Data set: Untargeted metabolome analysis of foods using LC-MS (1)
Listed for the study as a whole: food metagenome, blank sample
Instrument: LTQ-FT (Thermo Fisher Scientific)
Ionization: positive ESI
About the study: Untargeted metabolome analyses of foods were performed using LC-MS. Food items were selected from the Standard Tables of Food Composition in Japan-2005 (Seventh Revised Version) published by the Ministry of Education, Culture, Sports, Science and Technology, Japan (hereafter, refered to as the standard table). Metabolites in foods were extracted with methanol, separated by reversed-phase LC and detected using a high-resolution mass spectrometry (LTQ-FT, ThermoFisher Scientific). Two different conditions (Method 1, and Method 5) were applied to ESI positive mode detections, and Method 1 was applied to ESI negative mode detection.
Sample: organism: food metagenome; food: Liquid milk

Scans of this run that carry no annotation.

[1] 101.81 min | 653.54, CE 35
190.872	12.0
214.986	10.6
323.384	24.8
389.243	17.5
401.169	56.2
407.025	11.5
411.349	6.0
425.172	11.3
443.252	12.2
455.456	5.5
467.455	6.1
479.051	9.2
481.417	39.0
483.370	9.2
509.076	6.2
509.706	9.6
554.561	5.7
569.062	12.2
585.631	5.7
599.744	23.0
603.643	6.6
604.467	8.0
612.676	8.9
617.430	8.1
618.216	7.6
622.483	9.8
635.597	100.0
636.752	19.7

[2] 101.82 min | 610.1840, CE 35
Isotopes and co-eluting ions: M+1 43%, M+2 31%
221.151	5.0
222.214	2.8
267.101	19.4
268.031	9.9
269.152	11.4
281.096	6.5
282.181	10.2
283.161	3.1
285.841	2.9
286.860	2.5
340.246	2.8
355.080	100.0
356.073	90.9
357.146	93.8
370.870	3.8
414.916	2.0
417.206	2.8
463.320	2.9
507.362	2.9
537.256	2.3
541.690	2.4
553.434	2.3
555.591	2.2
577.945	3.2
578.714	3.2
581.336	4.6
593.490	10.4
595.398	25.1

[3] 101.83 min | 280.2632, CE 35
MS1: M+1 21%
135.119	3.4
151.141	2.4
161.013	3.1
165.172	4.9
179.154	7.5
184.084	3.8
221.049	2.4
245.245	59.2
249.066	23.0
262.324	11.0
263.222	100.0

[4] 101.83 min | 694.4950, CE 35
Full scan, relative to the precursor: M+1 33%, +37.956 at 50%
419.654	4.4
430.177	5.5
439.392	2.4
550.827	2.2
607.452	6.6
645.349	2.2
663.450	100.0

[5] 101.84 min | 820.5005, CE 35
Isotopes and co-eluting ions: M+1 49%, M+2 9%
231.201	3.0
309.149	2.1
329.200	4.1
353.380	3.3
375.445	2.6
397.427	2.4
424.436	3.8
433.208	2.4
463.132	4.0
477.236	8.3
505.073	2.2
589.158	2.0
595.233	4.3
638.545	3.3
655.321	2.1
699.256	63.8
715.198	2.3
737.874	2.9
748.461	6.6
757.976	2.3
785.366	3.2
802.485	4.2
803.328	100.0
807.055	2.3

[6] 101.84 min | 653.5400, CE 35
214.968	5.6
313.112	8.7
323.217	7.8
327.184	7.2
341.042	5.9
369.202	7.7
383.289	47.6
389.205	21.6
397.336	9.8
401.266	11.6
404.711	8.1
415.148	14.0
425.307	9.3
429.036	9.3
439.442	9.2
443.210	5.9
471.458	23.2
473.769	5.7
481.454	26.5
485.537	5.5
491.418	8.1
495.699	5.5
499.398	8.1
527.422	11.0
597.593	10.0
599.747	10.5
607.886	9.3
635.615	100.0

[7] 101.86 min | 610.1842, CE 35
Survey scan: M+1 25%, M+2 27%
221.139	6.5
265.043	2.1
267.117	30.1
268.140	4.7
281.009	8.6
282.249	4.3
355.087	100.0
356.039	45.1
372.065	3.7
416.086	3.5
489.132	2.4
489.985	3.7
592.523	8.4

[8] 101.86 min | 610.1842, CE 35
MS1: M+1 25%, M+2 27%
220.919	3.9
222.270	3.0
267.003	12.8
268.117	6.7
269.100	7.8
281.096	7.2
282.090	8.2
283.189	8.5
355.068	69.5
356.084	100.0
357.112	73.4
371.335	3.9
372.116	7.6
373.054	4.9
416.444	2.2
489.910	3.7
507.372	3.5
577.946	3.6
578.835	2.3
581.285	2.1
593.415	6.0
595.220	17.9

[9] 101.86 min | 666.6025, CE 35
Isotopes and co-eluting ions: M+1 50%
259.196	7.3
279.246	13.4
371.108	4.8
371.745	12.1
375.001	10.7
397.411	5.6
407.041	13.0
411.392	8.3
418.414	6.4
441.854	7.2
469.456	9.1
472.733	4.9
483.792	20.3
511.733	12.2
530.656	7.1
541.213	9.0
548.557	6.6
550.534	5.1
555.207	7.7
579.528	18.6
604.420	8.0
607.500	6.9
609.816	12.6
611.328	17.8
618.185	19.9
631.498	6.6
649.428	100.0
650.079	19.4

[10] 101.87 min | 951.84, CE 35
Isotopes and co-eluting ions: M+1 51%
371.248	2.5
406.274	2.6
430.672	4.5
431.367	4.0
449.401	7.1
465.183	5.6
467.484	2.4
639.779	12.8
697.402	3.0
700.629	2.2
701.687	7.2
722.945	2.6
765.409	2.5
807.916	2.5
827.744	2.6
843.213	2.4
877.846	2.4
887.221	6.7
905.455	2.0
933.480	8.1
935.345	11.3
935.983	100.0

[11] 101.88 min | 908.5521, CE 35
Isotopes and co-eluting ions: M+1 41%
311.203	6.7
329.017	13.0
341.913	4.3
397.247	3.9
471.246	2.5
477.277	10.0
520.990	2.4
596.629	3.4
611.061	4.8
627.002	3.3
653.331	2.3
682.068	3.2
683.400	4.0
743.433	4.9
787.261	43.8
832.435	2.0
837.830	4.8
847.160	2.1
873.239	5.6
891.296	100.0

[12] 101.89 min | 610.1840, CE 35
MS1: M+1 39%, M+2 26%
221.150	3.5
267.091	12.3
268.159	3.7
281.089	6.3
282.194	2.9
355.057	100.0
356.086	46.9
371.145	3.5
577.064	2.6
592.837	2.5
593.604	2.4

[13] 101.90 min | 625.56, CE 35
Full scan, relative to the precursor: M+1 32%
292.976	13.6
309.040	9.1
310.957	10.8
337.268	7.9
351.330	31.0
355.202	16.5
356.062	37.9
369.392	46.4
373.242	100.0
389.671	7.9
391.128	3.1
403.422	4.9
413.980	8.9
414.729	11.6
489.432	5.5
497.408	7.5
551.695	87.4
555.306	15.9
568.852	42.5
569.501	18.4
593.557	21.3
606.958	23.9
607.628	19.1
608.847	9.4

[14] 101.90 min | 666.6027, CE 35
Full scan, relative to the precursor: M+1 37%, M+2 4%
261.145	10.0
277.160	13.0
311.379	10.1
354.419	16.9
357.211	6.7
371.212	7.9
389.258	22.1
426.141	8.8
457.378	6.8
461.395	8.7
477.307	8.1
481.275	6.8
525.643	14.6
528.022	13.7
530.867	7.4
537.186	12.8
549.366	20.9
567.352	7.3
597.449	13.1
600.697	12.2
608.847	18.8
611.633	14.2
612.908	15.0
621.748	26.0
626.140	41.4
631.328	6.6
649.383	100.0
650.287	48.9

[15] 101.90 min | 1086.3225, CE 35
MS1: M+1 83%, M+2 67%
285.904	69.4
341.181	58.2
370.744	34.6
429.235	51.9
612.896	20.2
697.234	10.3
817.374	100.0
825.817	17.9
838.675	15.8
924.164	23.1
927.880	20.4
965.426	52.0
1036.472	75.6
1049.725	19.4
1067.676	40.3
1080.043	16.6

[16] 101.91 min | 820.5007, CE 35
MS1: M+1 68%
375.130	2.1
397.434	2.5
442.061	2.3
477.573	5.0
505.377	2.0
595.352	5.6
609.331	2.3
611.151	10.6
683.988	2.7
697.068	4.8
699.222	45.9
759.577	2.3
803.273	100.0

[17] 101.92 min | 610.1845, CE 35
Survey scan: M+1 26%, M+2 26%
221.171	3.4
251.048	2.3
267.076	14.9
281.120	8.2
355.152	100.0
371.053	3.4
591.682	3.0
592.732	5.6

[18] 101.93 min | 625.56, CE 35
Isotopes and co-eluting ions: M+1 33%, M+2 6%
287.199	2.8
309.255	3.5
333.310	2.4
351.418	15.2
369.243	30.0
373.174	80.9
391.090	9.2
424.406	2.3
551.620	100.0
568.260	2.9
569.131	26.7
607.194	14.8
607.898	3.6

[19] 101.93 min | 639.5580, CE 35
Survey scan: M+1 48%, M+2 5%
193.009	7.9
204.959	10.0
218.957	6.1
227.250	2.4
232.952	4.2
243.251	2.3
249.170	2.3
275.310	4.9
281.142	3.9
351.424	2.5
357.388	6.6
358.996	2.2
365.214	2.8
369.242	13.1
371.323	47.1
387.130	2.9
389.217	46.1
406.466	22.8
428.152	4.9
495.770	2.3
523.554	3.2
536.101	5.3
553.055	4.5
581.691	4.5
590.228	6.3
603.427	7.7
611.555	60.4
621.511	100.0

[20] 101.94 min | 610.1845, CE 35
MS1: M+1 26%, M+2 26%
221.120	4.5
267.004	11.4
268.069	8.7
281.089	8.2
355.095	100.0
356.141	44.2
370.993	5.0
371.951	2.7
415.920	2.1
490.225	3.0
576.774	2.9
577.944	2.4
592.672	5.9
593.656	2.6

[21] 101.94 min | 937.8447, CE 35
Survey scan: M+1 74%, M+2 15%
373.175	6.5
429.285	2.5
625.498	100.0
642.889	18.7
665.807	5.3
863.895	8.8

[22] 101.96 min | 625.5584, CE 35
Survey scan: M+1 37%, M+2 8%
287.150	2.5
293.255	3.3
295.229	6.0
311.045	3.6
351.275	19.5
356.255	2.6
357.029	2.1
369.159	34.3
371.341	4.1
373.294	35.4
391.205	5.7
413.945	2.5
421.237	2.3
443.530	2.0
551.598	100.0
569.005	37.2
569.644	5.1
574.441	2.3
581.520	2.5
591.547	2.3
594.174	2.4
607.340	6.2

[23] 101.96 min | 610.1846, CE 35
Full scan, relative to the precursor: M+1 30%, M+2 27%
221.165	3.6
267.111	11.8
281.171	7.6
355.031	100.0
370.983	4.0
415.136	3.1
489.000	2.1
576.784	4.2
591.701	9.6
592.480	3.3

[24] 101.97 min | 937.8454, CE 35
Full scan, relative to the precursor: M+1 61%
373.230	3.9
429.475	2.4
625.507	100.0
626.147	2.3
642.896	10.3
643.603	3.4
666.183	3.8
863.900	7.1

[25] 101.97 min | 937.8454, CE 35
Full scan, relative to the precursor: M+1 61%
373.273	6.7
374.409	3.9
429.291	4.8
625.513	100.0
626.561	61.4
642.468	7.7
643.126	16.2
644.091	9.9
666.028	5.7
666.887	4.6
863.836	7.1
864.912	7.4

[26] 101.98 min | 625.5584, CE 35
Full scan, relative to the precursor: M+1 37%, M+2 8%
210.909	3.6
239.200	7.0
309.162	5.4
311.213	16.1
313.117	2.0
328.119	3.5
351.354	21.3
352.379	6.6
369.237	68.0
370.275	22.5
372.052	3.1
373.338	8.1
374.298	6.8
389.801	2.5
414.244	3.5
499.475	4.0
538.729	2.4
551.628	100.0
552.699	49.6
567.556	2.4
569.235	45.9
570.233	19.6
592.104	5.0
595.229	5.7
608.473	6.3
609.477	2.2

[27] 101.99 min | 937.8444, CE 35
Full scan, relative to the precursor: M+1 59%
373.303	7.2
625.559	100.0
642.232	3.0
643.042	19.8
665.293	2.3
666.001	3.1
863.874	8.8
919.599	2.3

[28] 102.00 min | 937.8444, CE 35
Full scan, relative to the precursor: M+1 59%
373.233	7.8
374.076	3.1
429.507	2.0
447.021	2.1
625.530	100.0
626.599	89.7
642.538	10.5
643.231	10.5
643.934	15.8
644.751	2.3
665.177	3.3
665.873	2.1
667.226	6.8
864.141	5.6
864.884	10.8
865.499	2.9

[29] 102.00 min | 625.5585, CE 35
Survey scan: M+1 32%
266.886	2.2
269.164	3.2
293.265	10.4
310.047	2.0
311.386	4.9
312.193	6.8
351.253	20.4
352.198	4.9
369.180	42.5
370.158	8.0
373.312	17.7
390.474	3.4
434.056	2.8
545.841	5.0
551.516	100.0
552.616	32.4
568.180	7.7
569.156	47.3
570.125	20.2
590.408	4.2
608.472	9.3

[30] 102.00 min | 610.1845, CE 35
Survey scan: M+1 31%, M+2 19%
221.012	2.7
267.018	21.0
281.140	7.0
285.105	2.1
355.069	100.0
371.005	6.2
414.972	2.0
576.802	2.4
591.658	8.0

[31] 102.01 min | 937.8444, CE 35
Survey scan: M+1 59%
374.387	6.9
430.335	4.5
431.411	3.4
625.394	27.3
626.568	100.0
627.620	75.5
642.885	3.7
643.569	3.7
644.191	17.6
645.081	20.2
665.984	2.2
667.826	5.8
853.613	2.1
864.449	5.9
865.475	17.2

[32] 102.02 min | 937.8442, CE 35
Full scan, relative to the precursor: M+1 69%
373.260	5.7
374.083	2.3
429.367	3.7
625.488	100.0
626.569	67.5
642.894	17.5
643.917	12.5
665.911	6.3
666.841	2.9
863.915	7.0
864.987	7.8

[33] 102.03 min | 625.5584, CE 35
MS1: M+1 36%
237.172	3.1
240.758	2.6
255.061	2.0
283.132	6.0
293.107	7.4
311.349	3.4
327.288	2.3
351.194	27.7
352.239	5.2
369.278	67.0
370.335	9.7
373.297	2.8
374.325	2.5
551.565	100.0
552.615	42.8
568.870	16.0
569.614	18.0
570.423	10.3
608.562	5.7

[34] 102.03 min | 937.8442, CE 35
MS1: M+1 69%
373.245	3.3
374.222	3.2
429.255	2.1
430.494	3.4
625.537	33.6
626.553	100.0
627.592	45.2
642.440	3.3
643.649	17.5
644.497	12.6
645.397	5.1
667.128	3.8
864.916	7.3
865.990	4.0

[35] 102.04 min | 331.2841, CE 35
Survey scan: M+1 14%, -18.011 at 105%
239.167	2.4
313.390	100.0

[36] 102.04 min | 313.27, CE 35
95.027	24.0
96.962	16.5
102.957	4.8
109.128	27.6
110.981	5.1
116.906	2.2
123.030	18.6
125.087	10.9
136.950	24.1
151.016	7.2
158.970	2.5
163.179	2.3
166.983	2.8
168.893	2.6
172.961	6.0
179.064	4.3
186.999	3.6
200.829	3.8
221.252	10.8
237.772	3.3
239.047	78.9
257.306	100.0
267.328	5.6
271.774	4.6
280.840	3.0
295.096	36.4

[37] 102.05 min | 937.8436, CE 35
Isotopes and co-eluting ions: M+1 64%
354.776	2.1
430.426	6.2
431.316	3.9
625.510	62.4
626.523	72.6
627.486	100.0
642.878	10.8
643.925	19.6
644.761	24.8
645.397	5.7
646.101	3.3
646.942	2.4
671.229	4.7
685.609	5.7
717.648	6.0
760.890	2.4
863.679	2.2
865.766	15.5

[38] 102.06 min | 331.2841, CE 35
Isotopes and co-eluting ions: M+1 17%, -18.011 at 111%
219.130	2.3
313.252	100.0

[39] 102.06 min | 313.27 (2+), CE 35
95.008	11.9
97.097	5.1
98.832	2.8
109.020	16.3
110.878	4.7
117.313	2.1
123.077	13.7
124.626	3.1
125.351	2.4
126.585	2.1
131.358	2.5
137.212	15.4
139.048	4.4
151.227	4.4
165.038	11.3
173.358	7.1
201.203	3.3
219.277	2.5
221.084	12.3
239.063	37.6
242.981	2.0
257.353	100.0
267.523	3.5
284.374	3.1
295.270	29.3

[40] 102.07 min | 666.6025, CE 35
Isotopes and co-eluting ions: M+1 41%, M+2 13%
307.942	12.2
336.103	24.9
473.108	100.0
549.432	21.4
550.734	66.2
553.612	39.1
554.296	48.1
556.209	24.8
564.589	33.6
598.648	16.2
610.496	61.5
621.869	18.3
635.674	12.2
648.764	60.3

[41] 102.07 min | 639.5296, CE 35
327.273	100.0
369.306	2.6
371.307	8.3
389.275	11.0
610.952	3.1
611.697	14.1
621.391	28.5

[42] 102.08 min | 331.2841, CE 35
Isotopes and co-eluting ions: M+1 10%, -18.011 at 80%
313.231	100.0

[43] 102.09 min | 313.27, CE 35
95.004	23.5
97.106	6.8
103.111	7.9
106.998	2.8
108.951	18.6
110.893	5.2
123.098	19.0
124.986	6.1
131.137	2.7
135.149	2.1
137.064	17.0
139.082	6.1
141.124	2.2
150.953	5.6
153.020	3.3
165.148	10.4
179.201	2.5
187.097	3.8
195.148	2.2
219.110	2.0
221.154	12.8
237.064	4.2
239.125	45.2
252.102	3.5
257.185	100.0
271.197	2.5
277.244	3.7
295.073	14.2

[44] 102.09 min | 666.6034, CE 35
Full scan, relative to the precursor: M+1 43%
251.296	7.5
316.322	10.8
355.428	7.6
356.260	25.9
358.281	14.5
371.281	11.2
372.781	13.6
410.304	7.5
446.335	9.6
481.481	8.9
535.390	8.1
550.609	22.3
554.425	15.3
568.269	34.0
599.517	7.8
607.699	28.8
610.286	19.9
611.492	8.5
617.702	21.2
620.410	13.4
621.633	7.4
622.596	9.6
625.560	24.0
631.498	11.4
635.427	16.6
648.203	100.0
649.320	22.6
657.291	21.0

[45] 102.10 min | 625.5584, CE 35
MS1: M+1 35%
296.983	7.9
311.141	9.4
313.297	6.6
351.415	7.1
352.221	8.9
353.257	15.4
369.242	30.3
370.397	35.5
393.860	2.4
401.356	3.6
406.316	3.7
417.228	4.5
460.951	5.6
506.726	3.3
516.766	13.2
523.061	2.1
551.803	25.2
552.649	100.0
553.609	38.3
560.695	5.1
563.956	5.4
570.176	65.0
571.263	13.0
595.178	10.4
596.572	5.9
609.546	20.4

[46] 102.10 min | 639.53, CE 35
309.336	3.8
327.370	100.0
369.176	2.1
371.232	11.3
389.381	8.9
406.989	3.1
611.404	18.2
612.097	2.1
621.436	19.8
622.499	2.6

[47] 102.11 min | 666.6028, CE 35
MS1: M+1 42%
192.928	7.8
341.796	6.7
348.306	16.6
356.434	5.9
373.886	4.0
377.027	19.2
398.233	34.1
469.522	5.1
483.455	13.4
536.276	21.4
550.090	64.1
550.714	51.6
553.395	43.4
554.622	13.0
568.566	11.6
575.129	11.1
581.432	40.1
596.291	11.1
609.416	23.2
617.608	25.0
622.114	8.0
623.574	34.2
625.533	11.4
631.167	100.0
635.518	23.6
636.567	19.3
648.741	65.0
649.763	24.4

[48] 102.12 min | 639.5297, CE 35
309.163	2.8
327.358	100.0
369.200	3.6
371.280	11.5
373.260	2.1
383.371	2.5
389.199	13.3
407.142	2.1
419.089	2.2
425.351	2.5
611.478	20.3
621.398	25.6

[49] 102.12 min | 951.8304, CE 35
387.327	8.0
429.114	3.0
431.015	15.0
445.483	4.2
446.785	2.4
472.115	4.0
515.568	5.1
611.813	3.1
621.082	2.4
639.514	84.2
640.120	3.4
695.807	4.4
697.576	3.9
698.661	8.4
701.950	3.4
726.675	2.2
762.548	3.1
816.662	3.0
883.971	2.6
891.857	2.6
933.570	5.7
934.277	3.1
935.764	100.0

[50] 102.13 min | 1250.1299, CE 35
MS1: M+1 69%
449.177	11.8
631.277	4.8
863.404	2.7
937.963	100.0
997.304	9.5
1011.701	2.7
1134.058	3.4
1139.183	4.4
1230.937	6.4
1231.956	4.1
1233.719	4.3

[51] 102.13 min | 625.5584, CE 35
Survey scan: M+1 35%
185.140	5.8
234.933	3.0
240.221	2.6
312.143	3.7
351.395	3.0
352.379	7.9
356.328	2.9
369.352	21.3
370.269	25.8
371.201	5.7
374.231	6.6
375.406	4.7
400.266	2.0
407.118	2.4
415.918	4.4
523.015	6.6
531.546	2.9
552.533	100.0
553.669	46.6
569.428	6.7
570.077	39.9
571.257	15.2
581.989	4.3
584.048	2.9
592.059	2.5
596.225	5.1
609.521	9.6
